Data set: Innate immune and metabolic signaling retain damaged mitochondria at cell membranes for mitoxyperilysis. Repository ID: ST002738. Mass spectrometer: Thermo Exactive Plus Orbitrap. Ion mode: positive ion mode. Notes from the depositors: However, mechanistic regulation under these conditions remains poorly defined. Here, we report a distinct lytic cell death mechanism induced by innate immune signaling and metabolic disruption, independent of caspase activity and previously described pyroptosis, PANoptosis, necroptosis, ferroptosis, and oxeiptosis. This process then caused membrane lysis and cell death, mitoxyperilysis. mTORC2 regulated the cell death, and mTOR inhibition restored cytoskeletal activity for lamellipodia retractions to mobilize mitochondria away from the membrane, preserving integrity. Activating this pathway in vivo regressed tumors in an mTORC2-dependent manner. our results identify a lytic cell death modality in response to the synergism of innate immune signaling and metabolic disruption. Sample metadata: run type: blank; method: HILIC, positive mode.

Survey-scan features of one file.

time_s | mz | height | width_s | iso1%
355 | 149.094 | 4.4e5 | 12 | -
355 | 109.076 | 2.7e5 | 14 | -
355 | 192.124 | 2.7e5 | 24 | -
355 | 231.135 | 2.6e5 | 19 | -
355 | 135.066 | 2.2e5 | 21 | -
355 | 152.082 | 1.7e5 | 40 | -
355 | 270.145 | 1.3e5 | 29 | -
355 | 241.119 | 1.2e5 | 14 | -
355 | 121.076 | 1.1e5 | 24 | -
355 | 244.130 | 9.5e4 | 24 | -
355 | 164.095 | 9.3e4 | 17 | -
355 | 174.077 | 9.1e4 | 26 | -
355 | 150.066 | 8.9e4 | 29 | -
355 | 219.135 | 8.8e4 | 40 | -
355 | 177.163 | 8.4e4 | 21 | -
355 | 195.087 | 8.2e4 | 148 | -
355 | 284.161 | 8.0e4 | 14 | -
355 | 214.108 | 7.6e4 | 21 | -
355 | 163.148 | 7.5e4 | 50 | -
357 | 243.182 | 1.6e6 | 14 | 29
357 | 94.052 | 1.6e6 | 24 | 4
357 | 136.087 | 1.5e6 | 17 | 7
357 | 98.047 | 1.4e6 | 26 | -
357 | 72.068 | 1.3e6 | 21 | -
357 | 137.095 | 1.3e6 | 17 | 8
357 | 137.082 | 1.2e6 | 17 | 5
357 | 112.050 | 1.2e6 | 14 | -
357 | 269.247 | 1.2e6 | 19 | -
357 | 68.049 | 1.2e6 | 26 | -
357 | 112.063 | 1.1e6 | 24 | -
357 | 165.077 | 9.5e5 | 14 | -
357 | 120.055 | 8.7e5 | 12 | -
357 | 138.102 | 8.5e5 | 21 | -
357 | 151.098 | 8.1e5 | 29 | 9
357 | 138.066 | 7.7e5 | 17 | -
357 | 126.066 | 7.0e5 | 12 | -
357 | 100.039 | 6.5e5 | 24 | -
357 | 140.058 | 6.3e5 | 24 | -
357 | 190.108 | 6.2e5 | 21 | -
357 | 243.170 | 5.8e5 | 19 | -
